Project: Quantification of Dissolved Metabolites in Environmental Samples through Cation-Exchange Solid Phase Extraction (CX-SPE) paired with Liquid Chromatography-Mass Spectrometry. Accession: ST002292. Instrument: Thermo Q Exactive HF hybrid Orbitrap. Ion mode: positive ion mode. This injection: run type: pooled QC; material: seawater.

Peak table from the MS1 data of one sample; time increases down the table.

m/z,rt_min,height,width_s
398.811,14.73,4.0e4,19
257.091,14.75,1.7e5,8
251.991,14.76,4.9e4,19
257.932,14.78,1.3e5,15
202.997,14.80,1.0e5,14
244.024,14.80,8.5e4,15
290.072,14.80,7.7e4,10
105.045,14.80,5.5e4,10
372.926,14.80,5.4e4,11
612.825,14.80,4.2e4,15
292.014,14.80,3.2e4,18
363.015,14.80,3.0e4,7
478.010,14.80,2.5e4,8
218.975,14.80,2.3e4,15
260.001,14.80,1.7e4,11
248.022,14.81,8.1e4,9
482.965,14.81,4.7e4,9
216.078,14.81,3.1e4,11
450.888,14.81,2.3e4,9
276.965,14.81,2.3e4,11
120.957,14.81,1.8e4,11
198.149,14.81,1.7e4,223
275.278,14.81,1.7e4,60
323.057,14.83,7.2e4,272
139.988,14.83,5.4e4,83
367.971,14.83,5.0e4,9
602.914,14.83,4.6e4,10
597.959,14.83,3.9e4,9
717.908,14.83,3.1e4,9
168.069,14.83,2.6e4,18
465.925,14.83,1.9e4,9
265.003,14.84,1.5e5,18
252.977,14.84,1.2e5,11
217.077,14.84,1.0e5,11
377.882,14.84,5.0e4,15
158.913,14.84,4.9e4,23
235.951,14.84,3.6e4,11
179.010,14.84,3.0e4,11
722.863,14.84,2.3e4,11
712.953,14.84,2.3e4,8
230.995,14.84,2.2e4,6
220.916,14.86,1.1e5,22
183.965,14.86,9.8e4,21
607.870,14.86,4.2e4,11
221.008,14.86,3.9e4,13
470.881,14.86,2.4e4,11
442.274,14.86,2.1e4,98
240.906,14.88,6.8e4,17
487.921,14.88,4.7e4,11
223.977,14.88,4.7e4,19
349.117,14.88,4.4e4,11
492.876,14.88,3.7e4,14
455.843,14.88,2.8e4,11
475.836,14.88,2.4e4,15
473.957,14.88,2.0e4,11
460.798,14.88,1.8e4,11
278.862,14.89,7.3e4,21
622.736,14.89,3.5e4,12
617.780,14.89,3.1e4,16
497.831,14.89,3.1e4,16
384.832,14.89,2.7e4,21
482.781,14.89,1.9e4,11
727.818,14.89,1.8e4,11
335.102,14.89,1.8e4,7
382.837,14.91,2.2e5,20
340.865,14.91,6.0e4,23
144.934,14.91,3.6e4,21
502.788,14.92,7.2e4,19
105.045,14.92,5.7e4,28
264.884,14.92,5.4e4,22
252.138,14.92,4.6e4,10
460.815,14.92,3.8e4,15
593.925,14.92,2.9e4,11
401.870,14.92,2.8e4,10
451.885,14.92,2.3e4,10
518.761,14.92,2.1e4,8
580.764,14.92,2.0e4,18
313.996,14.92,1.9e4,55
591.403,14.92,1.7e4,7
404.819,14.94,6.9e4,10
524.770,14.94,3.2e4,8
303.902,14.94,2.4e4,17
456.840,14.94,1.9e4,11
109.102,14.94,1.8e4,139
284.870,14.96,1.8e5,15
325.884,14.96,1.9e4,20
166.916,14.97,3.3e4,57
426.802,14.97,2.5e4,9
306.852,14.99,9.8e4,23
180.894,14.99,6.9e4,50
224.979,14.99,5.6e4,57
346.844,14.99,3.3e4,15
478.822,14.99,1.9e4,10
220.887,15.03,2.7e4,59
106.066,15.06,2.3e4,13
324.850,15.06,1.7e4,12
112.062,15.07,6.8e4,22
120.056,15.07,3.0e4,24
70.041,15.07,2.4e4,22
108.045,15.07,1.7e4,27
270.885,15.09,6.6e4,71
376.008,15.09,2.9e4,40
112.087,15.11,1.9e5,120
100.076,15.11,1.8e5,96
204.913,15.11,1.8e5,63
85.051,15.11,2.1e4,27
223.945,15.13,3.8e4,62
97.051,15.13,1.9e4,21
358.872,15.14,1.9e4,57
157.134,15.14,1.8e4,168
135.067,15.14,1.7e4,90
212.075,15.16,4.7e4,20
144.113,15.16,2.1e4,86
181.034,15.19,5.2e4,57
222.879,15.21,2.2e4,46
360.867,15.24,1.8e4,53
405.199,15.29,4.3e4,104
179.035,15.34,1.1e5,61
166.975,15.34,3.1e4,124
193.095,15.36,3.3e4,138
362.023,15.36,1.7e4,32
250.051,15.37,5.0e4,124
82.945,15.37,1.8e4,389
278.903,15.55,2.6e4,390
286.859,15.55,1.7e4,31
212.033,15.57,4.5e4,393
245.079,15.63,2.6e4,92
294.952,15.65,4.1e4,289
296.052,15.70,1.8e4,108
94.046,15.72,9.2e4,245
105.045,15.72,5.1e4,167
184.889,16.06,2.8e4,31
256.059,16.08,2.1e4,305
78.956,16.11,3.8e4,393
162.907,16.16,1.7e4,35
126.970,16.19,2.0e4,39
198.124,16.33,1.7e4,158
95.050,16.41,6.6e4,209
304.900,16.44,2.4e4,145
100.076,16.62,1.7e5,15
137.071,16.64,1.7e4,157
70.041,16.67,1.7e4,20
94.046,16.69,8.8e4,87
116.071,16.75,8.8e4,49
133.097,16.80,1.1e5,33
399.891,16.95,1.7e4,160
227.175,17.00,2.4e4,345
322.911,17.11,3.4e4,191
151.035,17.23,1.8e4,94
400.888,17.26,5.2e4,249
244.933,17.26,3.1e4,197
396.916,17.26,2.7e4,188
87.092,17.28,1.1e5,8
266.915,17.29,2.5e4,115
179.990,17.50,3.4e4,390
107.061,17.50,3.0e4,16
85.051,17.50,2.4e4,13
108.045,17.50,2.3e4,15
113.046,17.50,1.7e4,62
112.062,17.52,9.5e4,14
96.056,17.52,7.2e4,17
120.056,17.52,3.7e4,14
97.051,17.52,2.6e4,10
70.041,17.52,2.6e4,15
382.877,17.54,2.6e4,100
101.108,17.57,2.7e4,262
422.867,17.60,3.5e4,333
148.112,17.64,1.8e4,75
176.139,17.65,1.7e4,235
61.068,17.77,3.5e4,455
144.043,17.86,3.0e4,323
94.046,17.91,8.9e4,16
218.936,17.93,2.0e4,389
344.892,17.96,2.2e4,169
60.067,17.99,9.0e4,747
197.017,18.03,8.7e4,403
274.994,18.06,2.3e4,386
125.038,18.29,1.5e5,370
153.090,18.29,1.2e5,396
155.087,18.29,4.8e4,359
180.109,18.34,1.7e4,269
239.028,18.36,2.0e4,146
256.984,18.52,2.9e4,385
130.098,18.58,1.8e4,90
87.092,18.60,1.0e5,14
97.051,18.60,1.8e4,23
112.062,18.62,5.0e4,22
70.041,18.62,1.7e4,24
280.984,18.72,2.8e4,325
285.229,18.75,1.8e4,266
198.001,18.83,1.5e5,394
221.017,18.85,7.2e4,400
375.937,18.94,5.0e4,323
202.180,19.01,2.0e4,343
454.860,19.01,2.0e4,58
147.113,19.03,2.9e4,30
297.960,19.04,5.4e4,341
351.938,19.06,3.7e4,243
134.118,19.06,1.9e4,50
80.948,19.09,4.0e4,392
269.125,19.17,2.3e4,39
112.062,19.30,7.0e4,21
96.056,19.30,6.9e4,22
120.056,19.30,3.7e4,13
107.061,19.32,2.7e4,13
97.051,19.34,2.2e4,18
85.051,19.35,2.1e4,13
84.081,19.35,1.8e4,51
189.020,19.37,2.5e4,250
70.041,19.37,2.0e4,29
402.883,19.39,2.5e4,150
162.009,19.47,1.8e5,736
123.007,19.48,1.7e4,267
184.920,19.52,2.1e4,206
84.012,19.57,1.8e4,304
164.007,19.66,8.7e4,291
164.128,19.66,2.2e4,31
193.002,19.70,2.5e4,199
240.918,19.81,1.7e4,234
175.119,19.93,1.7e5,30
378.875,19.93,2.4e4,163
179.035,20.07,1.9e5,235
139.988,20.09,3.1e4,191
219.983,20.09,2.9e4,280
181.034,20.11,8.3e4,222
208.934,20.20,1.7e4,121
230.916,20.25,2.2e4,118
273.960,20.35,2.5e4,115
82.538,20.38,2.2e4,70
226.905,20.40,2.0e4,181
102.022,20.40,1.9e4,190
125.038,20.42,1.5e5,86
418.893,20.42,3.4e4,202
274.944,20.42,3.3e4,201
119.040,20.43,1.5e5,350
124.041,20.43,1.4e5,252
250.892,20.43,2.8e4,222
178.986,20.45,3.2e4,37
306.852,20.45,2.0e4,211
296.052,20.51,2.1e4,273
121.966,20.51,2.0e4,152
358.881,20.53,2.1e4,79
138.034,20.55,2.2e4,184
352.921,20.55,1.7e4,245
94.046,20.58,1.0e5,164
186.944,20.63,1.8e5,222
168.946,20.63,1.7e5,372
95.050,20.63,1.3e5,265
122.007,20.63,1.1e5,378
374.904,20.63,8.7e4,260
310.877,20.63,4.4e4,198
151.035,20.63,2.4e4,236
362.023,20.63,1.7e4,219
140.971,20.64,3.5e4,222
360.866,20.64,1.7e4,220
438.842,20.73,4.1e4,222
233.968,20.74,2.9e4,298
202.934,20.74,1.7e4,198
165.067,20.77,6.6e4,401
296.918,20.77,2.4e4,113
476.842,20.82,2.8e4,179
159.062,20.82,2.2e4,119
120.024,20.84,1.6e5,302
292.876,20.84,2.6e4,179
95.044,20.84,2.0e4,87
234.918,20.86,2.1e5,222
274.910,20.86,1.0e5,222
296.926,20.86,5.5e4,242
378.901,20.86,3.4e4,268
328.875,20.86,1.8e4,146
166.065,20.87,8.6e4,435
292.908,20.87,5.6e4,142
124.044,20.87,5.0e4,250
202.922,20.87,4.4e4,116
162.929,20.87,2.9e4,162
96.958,20.87,2.6e4,154
362.898,20.87,2.1e4,41
311.945,20.87,1.8e4,292
452.881,20.89,4.3e4,243
464.844,20.89,1.7e4,127
102.013,20.94,6.9e4,337
257.968,20.94,2.7e4,226
180.964,20.94,2.0e4,163
124.004,20.94,1.9e4,234
144.927,20.95,1.7e5,389
120.972,20.95,9.3e4,236
82.014,20.95,8.6e4,377
218.949,20.95,3.4e4,225
380.874,20.95,2.1e4,157
118.035,20.97,1.8e4,191
226.937,20.99,8.4e4,212
186.912,21.07,2.0e4,202
139.018,21.10,1.9e5,402
380.900,21.10,1.7e4,234
125.038,21.12,1.5e5,28
340.882,21.12,4.0e4,142
116.002,21.12,2.0e4,116
376.849,21.12,1.9e4,95
188.942,21.13,2.9e4,164
97.992,21.15,1.7e5,396
129.957,21.15,2.5e4,233
300.885,21.15,1.9e4,291
100.025,21.17,1.0e5,233
536.863,21.17,1.9e4,163
262.903,21.21,1.7e4,97
290.884,21.23,1.8e4,190
130.958,21.30,1.7e4,250
216.012,21.34,2.3e4,244
166.046,21.36,2.7e4,222
143.048,21.38,4.4e4,239
142.052,21.44,4.0e4,293
112.062,21.46,7.9e4,7
222.911,21.46,4.0e4,179
318.900,21.46,3.0e4,184
163.033,21.46,2.0e4,186
157.028,21.46,2.0e4,150
137.050,21.47,4.7e4,260
187.945,21.47,2.4e4,141
164.930,21.49,1.8e4,226
102.067,21.52,2.1e5,4
145.097,21.52,1.9e5,7
141.102,21.52,1.7e5,4
170.092,21.52,1.6e5,6
96.081,21.52,1.6e5,4
143.082,21.52,1.5e5,4
90.055,21.52,1.4e5,5
76.076,21.52,1.4e5,4
139.087,21.52,1.3e5,4
86.072,21.52,1.3e5,7
123.092,21.52,1.1e5,4
148.087,21.52,1.0e5,4
157.097,21.52,1.0e5,5
105.066,21.52,9.0e4,5
